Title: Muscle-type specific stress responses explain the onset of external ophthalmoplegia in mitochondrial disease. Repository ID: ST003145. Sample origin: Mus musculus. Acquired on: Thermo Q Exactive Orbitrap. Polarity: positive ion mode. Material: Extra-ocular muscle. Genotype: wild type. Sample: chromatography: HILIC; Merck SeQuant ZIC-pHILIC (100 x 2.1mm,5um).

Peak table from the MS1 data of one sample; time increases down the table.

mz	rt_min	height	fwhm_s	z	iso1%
58.065	16.90	1.9e5	7	-	-
83.060	16.94	1.1e6	23	-	-
104.107	16.94	2.0e5	17	-	-
74.095	16.94	1.1e5	14	-	-
95.060	16.96	6.3e5	58	1	7
124.041	16.96	1.4e5	75	-	-
139.018	16.98	1.3e6	32	-	-
132.077	17.00	4.4e5	8	-	-
58.065	17.00	1.8e5	6	-	-
164.067	17.02	5.4e5	384	-	-
58.065	17.10	2.0e5	7	-	-
104.071	17.12	1.4e6	107	-	-
143.040	17.12	2.7e5	80	1	7
113.090	17.18	6.2e5	13	-	-
118.082	17.22	1.1e5	30	-	-
132.077	17.24	4.5e5	8	-	-
61.040	17.26	5.2e5	10	-	-
83.060	17.30	9.8e5	12	-	-
59.061	17.32	1.3e6	37	-	-
203.007	17.32	3.9e5	249	-	-
58.065	17.34	1.8e5	12	-	-
113.090	17.36	5.6e5	30	-	-
143.040	17.40	3.1e5	17	-	-
61.040	17.50	5.8e5	29	-	-
58.065	17.50	1.8e5	12	-	-
83.060	17.52	9.4e5	30	-	-
276.975	17.56	1.1e5	228	-	-
118.090	17.59	1.2e5	63	1	16
136.022	17.63	4.3e5	39	-	-
58.065	17.63	1.7e5	7	-	-
118.083	17.67	1.2e5	18	-	-
58.065	17.73	1.7e5	5	-	-
58.065	17.81	1.6e5	5	-	-
136.022	17.83	4.7e5	5	-	-
61.040	17.87	5.6e5	21	-	-
139.018	17.97	1.4e6	92	-	-
123.040	17.97	1.1e6	208	-	-
218.984	17.97	4.9e5	279	1	6
181.031	17.97	9.0e4	230	-	-
83.060	17.99	7.9e5	13	-	-
118.082	17.99	1.5e5	13	-	-
136.022	18.01	4.6e5	13	-	-
143.040	18.01	3.3e5	43	-	-
74.094	18.01	1.2e5	19	-	-
59.061	18.07	1.2e6	27	-	-
95.060	18.09	3.0e5	55	-	-
118.083	18.09	1.1e5	14	-	-
61.040	18.19	5.3e5	6	-	-
124.042	18.19	1.2e5	7	-	-
143.040	18.21	3.3e5	12	-	-
255.097	18.21	1.9e5	39	1	18
148.097	18.23	3.2e5	16	-	-
58.065	18.25	1.9e5	16	-	-
61.040	18.27	6.4e5	16	-	-
74.099	18.27	1.0e5	6	-	-
83.060	18.31	8.3e5	11	-	-
103.087	18.31	1.7e5	31	-	-
58.065	18.39	1.7e5	8	-	-
83.060	18.49	6.1e5	10	-	-
69.045	18.49	3.3e5	33	-	-
59.061	18.51	1.1e6	25	-	-
136.022	18.51	4.4e5	11	-	-
114.066	18.57	1.6e6	11	-	-
104.071	18.57	1.3e6	12	-	-
139.123	18.57	3.6e5	47	-	-
58.065	18.61	1.9e5	22	-	-
118.082	18.61	9.4e4	24	-	-
143.040	18.63	4.0e5	31	-	-
125.038	18.63	1.8e5	375	-	-
124.041	18.63	1.3e5	39	-	-
221.017	18.63	9.1e4	149	-	-
106.086	18.71	2.3e5	33	-	-
118.091	18.71	9.3e4	6	-	-
137.071	18.75	4.9e5	12	-	-
136.022	18.81	4.9e5	21	-	-
139.018	18.89	1.3e6	14	-	-
59.061	18.89	1.1e6	14	-	-
72.081	18.89	3.9e5	19	-	-
114.066	18.93	1.7e6	14	-	-
102.091	18.93	4.3e5	308	-	-
69.045	18.93	3.4e5	11	-	-
137.071	18.95	9.8e5	12	-	-
83.060	19.03	6.5e5	7	-	-
139.123	19.03	3.7e5	10	-	-
137.071	19.05	1.0e6	13	1	9
148.097	19.05	3.2e5	108	-	-
137.046	19.05	2.6e5	10	-	-
147.076	19.05	1.4e5	5	-	-
130.050	19.05	1.4e5	6	-	-
162.112	19.05	1.3e5	5	-	-
204.123	19.05	1.2e5	5	-	-
114.066	19.09	1.8e6	41	-	-
104.071	19.09	1.4e6	39	-	-
72.081	19.09	4.0e5	8	1	6
58.065	19.09	2.1e5	11	-	-
83.060	19.13	5.3e5	7	-	-
139.123	19.13	3.8e5	10	-	-
132.077	19.25	4.5e5	7	-	-
112.087	19.26	2.0e6	51	-	-
69.045	19.26	3.0e5	31	-	-
118.082	19.26	1.1e5	36	-	-
139.123	19.28	4.1e5	11	-	-
83.060	19.30	5.8e5	11	-	-
143.040	19.30	4.3e5	27	-	-
60.056	19.30	8.9e4	71	-	-
118.083	19.36	1.1e5	25	-	-
58.065	19.40	1.8e5	17	-	-
212.084	19.42	9.4e4	93	-	-
83.060	19.52	5.6e5	18	-	-
139.123	19.52	4.1e5	42	-	-
58.065	19.52	1.8e5	7	-	-
118.082	19.54	1.0e5	19	-	-
132.077	19.62	1.6e6	5	-	-
58.065	19.62	1.7e5	8	-	-
162.112	19.62	1.4e5	8	-	-
147.076	19.62	1.1e5	5	-	-
104.071	19.64	1.1e6	6	-	-
139.018	19.72	1.5e6	26	1	5
102.091	19.74	3.8e5	10	-	-
83.060	19.76	4.6e5	11	-	-
58.065	19.84	1.8e5	12	-	-
132.077	19.92	8.4e5	5	-	-
162.112	19.92	2.0e5	7	-	-
204.123	19.92	1.3e5	5	-	-
147.076	19.92	1.2e5	6	-	-
118.083	19.92	1.0e5	20	-	-
58.065	19.98	1.8e5	8	-	-
118.082	20.00	1.2e5	43	-	-
83.060	20.04	4.8e5	12	-	-
97.991	20.08	7.8e5	219	-	-
58.065	20.08	1.8e5	17	-	-
114.066	20.10	1.6e6	32	-	-
69.045	20.10	3.0e5	33	-	-
124.041	20.10	1.5e5	45	-	-
132.077	20.16	6.1e5	6	-	-
139.123	20.18	4.3e5	10	-	-
114.066	20.20	1.6e6	20	-	-
139.018	20.20	1.3e6	10	-	-
112.087	20.20	1.1e6	5	-	-
83.060	20.20	4.5e5	6	-	-
72.081	20.20	3.7e5	80	-	-
231.116	20.20	9.3e4	159	-	-
143.040	20.22	4.9e5	68	-	-
148.097	20.24	2.9e5	30	-	-
82.014	20.24	1.4e5	350	-	-
132.077	20.30	3.1e5	5	-	-
83.060	20.34	4.3e5	15	-	-
58.065	20.34	1.8e5	16	-	-
132.077	20.40	6.9e5	5	-	-
74.094	20.40	9.6e4	11	-	-
139.018	20.42	1.3e6	14	-	-
104.071	20.42	1.2e6	20	-	-
118.082	20.42	1.2e5	24	-	-
212.103	20.42	1.0e5	63	-	-
212.084	20.42	9.9e4	55	-	-
194.085	20.44	2.1e6	280	1	8
214.090	20.44	1.1e6	280	-	-
136.022	20.44	5.5e5	36	-	-
197.017	20.44	1.5e5	155	-	-
217.008	20.54	1.2e5	157	-	-
114.066	20.56	1.7e6	8	-	-
104.071	20.56	1.4e6	20	-	-
139.018	20.56	1.3e6	8	-	-
112.087	20.56	9.4e5	30	-	-
83.060	20.56	4.7e5	8	-	-
139.123	20.56	4.3e5	19	-	-
119.040	20.56	3.1e5	162	-	-
212.084	20.56	1.0e5	49	-	-
141.051	20.58	1.9e5	304	-	-
212.106	20.64	1.0e5	145	-	-
118.082	20.66	1.2e5	25	-	-
97.991	20.72	7.6e5	24	-	-
166.046	20.72	1.6e5	347	1	14
198.001	20.72	1.5e5	156	-	-
139.018	20.74	1.4e6	12	-	-
123.040	20.74	1.1e6	136	-	-
182.024	20.74	2.0e5	374	-	-
58.065	20.74	1.8e5	14	-	-
155.982	20.74	1.2e5	161	-	-
140.997	20.74	1.0e5	154	-	-
215.094	20.74	9.8e4	216	-	-
118.083	20.74	9.3e4	16	-	-
284.197	20.76	4.3e5	337	-	-
83.060	20.80	3.5e5	8	-	-
139.123	20.82	3.8e5	12	-	-
291.069	20.85	9.9e4	73	-	-
104.071	20.89	1.3e6	37	-	-
139.123	20.89	4.1e5	6	-	-
69.045	20.89	3.1e5	39	-	-
58.065	20.89	1.9e5	10	-	-
139.018	20.93	1.3e6	25	-	-
197.008	20.95	2.3e5	270	1	15
212.986	20.95	1.7e5	222	-	-
171.959	20.95	1.7e5	252	-	-
69.045	21.01	3.1e5	6	-	-
97.991	21.09	5.5e5	12	-	-
139.123	21.11	4.3e5	30	-	-
98.984	21.11	1.3e5	6	-	-
252.997	21.15	1.8e5	20	-	-
174.992	21.15	1.2e5	18	-	-
